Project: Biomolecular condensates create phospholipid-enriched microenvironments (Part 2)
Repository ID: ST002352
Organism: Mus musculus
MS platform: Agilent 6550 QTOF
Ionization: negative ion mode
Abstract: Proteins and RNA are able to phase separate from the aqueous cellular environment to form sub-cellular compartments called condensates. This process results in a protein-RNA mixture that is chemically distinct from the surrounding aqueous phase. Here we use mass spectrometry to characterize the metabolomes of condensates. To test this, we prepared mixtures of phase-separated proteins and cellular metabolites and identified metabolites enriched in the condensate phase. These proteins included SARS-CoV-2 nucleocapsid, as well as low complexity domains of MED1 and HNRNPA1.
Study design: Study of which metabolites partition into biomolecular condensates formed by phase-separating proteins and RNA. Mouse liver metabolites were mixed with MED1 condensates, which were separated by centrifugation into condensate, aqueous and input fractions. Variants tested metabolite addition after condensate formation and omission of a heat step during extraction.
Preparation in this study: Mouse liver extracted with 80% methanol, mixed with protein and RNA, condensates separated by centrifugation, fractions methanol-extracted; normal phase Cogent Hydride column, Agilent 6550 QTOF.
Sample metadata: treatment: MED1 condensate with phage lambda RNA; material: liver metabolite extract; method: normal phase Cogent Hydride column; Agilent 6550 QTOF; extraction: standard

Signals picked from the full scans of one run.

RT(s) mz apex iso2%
666 164.012 7.2e4 -
668 855.206 9.2e4 -
669 215.068 4.2e5 -
669 233.079 3.8e5 -
671 463.098 3.4e5 -
671 171.007 9.4e4 -
671 333.040 7.2e4 -
672 487.043 9.3e4 -
676 638.147 3.0e5 -
676 346.056 1.9e5 -
680 289.289 7.6e4 -
682 351.050 1.6e5 -
682 369.061 1.0e5 -
683 391.009 1.7e5 -
683 115.921 6.3e4 -
686 551.113 1.0e5 -
692 305.070 1.5e5 -
693 611.145 4.2e5 14
697 232.925 6.6e4 -
699 248.974 3.4e5 -
700 234.921 9.3e4 -
701 98.972 3.8e5 -
701 156.998 6.5e4 -
701 61.988 5.7e4 -
702 605.156 2.1e5 -
702 313.065 1.2e5 -
702 96.976 9.5e4 -
702 238.893 7.9e4 -
702 236.917 6.5e4 -
703 178.946 1.8e5 -
703 100.968 1.8e5 -
704 180.941 5.5e5 -
704 176.950 1.7e5 -
704 174.954 1.3e5 -
705 190.966 5.6e4 -
706 188.973 5.3e4 -
707 264.906 9.9e4 -
709 262.910 1.3e5 -
709 382.843 7.3e4 69
709 181.941 5.6e4 -
709 324.873 5.2e4 -
710 318.859 7.1e4 -
711 322.877 1.0e5 -
712 320.881 2.0e5 -
712 242.904 8.9e4 -
713 122.970 2.3e6 -
713 318.885 9.4e4 -
713 124.967 7.3e4 -
716 240.908 1.6e5 -
717 123.969 1.1e5 -
718 238.912 9.3e4 -
723 284.915 9.2e4 -
753 175.073 2.3e5 -
753 157.062 8.7e4 -
755 204.943 6.8e4 -
755 115.921 5.2e4 -
764 202.946 3.4e5 -
767 216.962 8.5e4 -
772 391.009 1.2e5 -
772 201.950 6.4e4 -
791 369.061 1.8e5 -
795 289.281 5.4e4 -
798 351.051 2.2e5 -
801 333.040 6.5e4 -
822 289.283 5.8e4 -
839 289.288 6.0e4 -
844 473.035 8.3e4 -
845 289.284 5.9e4 -
868 262.069 7.6e4 -
904 289.288 6.1e4 -
916 289.282 6.2e4 -
930 293.089 7.0e5 -
939 491.045 5.0e4 -
961 289.287 6.3e4 -
969 289.281 6.3e4 -
970 292.088 4.2e6 -
970 291.153 1.5e6 -
970 273.073 1.1e5 -
982 294.092 6.8e4 -
985 289.291 6.2e4 -
1000 389.052 5.1e4 -
1012 289.281 6.2e4 -
1018 247.094 1.5e5 -
1019 316.045 5.4e4 -
1027 315.042 4.5e5 -
1028 289.286 6.3e4 -
1065 343.996 9.2e6 2
1065 342.000 5.0e5 -
1065 636.086 1.4e5 -
1077 289.279 4.9e4 -
1097 289.280 5.6e4 -
1112 289.282 5.7e4 -
1116 335.048 8.4e4 -
1143 108.996 1.2e5 -
1147 141.017 5.2e5 -
1148 94.981 1.5e5 -
1149 145.039 2.2e5 -
1152 313.066 1.6e5 -
1166 289.278 5.3e4 -
1212 289.276 5.4e4 -
1221 289.280 5.3e4 -
1248 289.280 5.2e4 -
1371 441.874 7.2e4 -
1372 381.906 1.7e5 -
1372 351.915 1.5e5 -
1372 482.887 6.0e4 -
1373 484.881 3.8e5 -
1373 588.854 1.5e5 -
1373 349.918 1.5e5 -
1373 393.925 1.3e5 -
1373 587.857 1.2e5 -
1373 439.877 1.0e5 -
1373 338.897 8.7e4 -
1373 257.925 8.5e4 -
1374 336.899 5.2e5 -
1374 172.958 3.8e5 -
1374 483.883 2.5e5 -
1374 440.874 2.1e5 -
1374 692.828 6.7e4 37
1374 454.889 6.4e4 31
1374 273.937 5.2e4 -
1375 155.002 3.2e5 -
1375 246.941 2.0e5 -
1375 335.903 1.3e5 -
1376 272.938 2.4e5 -
1376 292.892 1.6e5 -
1376 382.904 1.1e5 -
1376 544.848 7.9e4 -
1376 233.925 7.4e4 -
1376 362.896 6.3e4 -
1377 350.915 5.8e5 -
1377 394.922 2.7e5 -
1377 364.930 1.4e5 -
1377 337.899 1.2e5 -
1377 276.932 7.8e4 -
1377 589.854 7.1e4 -
1377 408.937 6.1e4 -
1377 234.923 5.9e4 -
1377 301.932 5.7e4 -
1378 380.907 5.9e5 -
1378 286.954 6.0e4 -
1378 271.941 5.7e4 -
1379 232.925 4.3e5 -
1379 258.922 3.3e5 -
1379 186.974 2.5e5 -
1379 310.903 1.0e5 -
1379 292.946 8.2e4 -
1379 562.858 5.9e4 -
1380 379.910 2.8e5 -
1380 352.913 1.0e5 -
1380 486.878 9.1e4 -
1380 154.949 8.4e4 -
1380 395.922 7.6e4 -
1380 260.919 7.2e4 -
1380 497.899 6.9e4 -
1380 691.831 5.8e4 -
1380 290.948 5.2e4 -
1381 396.920 5.0e4 -
1382 498.896 1.0e5 -
1384 302.929 1.2e5 -
1384 259.921 6.7e4 -
1385 169.018 7.6e4 -
1393 200.990 5.3e4 -
1415 340.001 5.0e4 -
1419 316.945 9.2e4 -
1441 290.100 6.0e5 -
1441 212.971 5.2e4 -
1443 305.100 3.4e6 2
1499 247.094 6.8e4 -
1500 292.088 1.8e6 -
1504 293.089 3.3e5 -
1524 138.988 7.2e4 -
1533 153.004 7.9e4 -
1558 61.988 5.2e4 -
1573 313.065 6.7e4 -
1578 141.017 2.3e5 -
1579 262.039 3.8e5 -
1579 263.035 2.6e5 6
1579 261.042 2.4e5 -
1579 306.046 9.6e4 -
1579 260.046 7.6e4 -
1579 305.050 7.4e4 -
1579 307.042 6.2e4 -
1580 149.025 5.9e4 -
1580 175.021 5.0e4 -
1581 218.032 4.8e5 -
1581 219.028 4.0e5 8
1581 217.035 2.4e5 -
1581 216.039 6.0e4 -
1581 174.025 5.0e4 -
1585 156.992 2.4e6 7
1585 145.099 9.4e4 -
1585 243.076 9.0e4 -
1585 352.945 8.6e4 -
1585 254.969 6.9e4 -
1585 450.922 6.0e4 -
1585 228.136 4.9e4 -
1586 366.996 5.8e4 -
1593 329.040 1.8e5 -
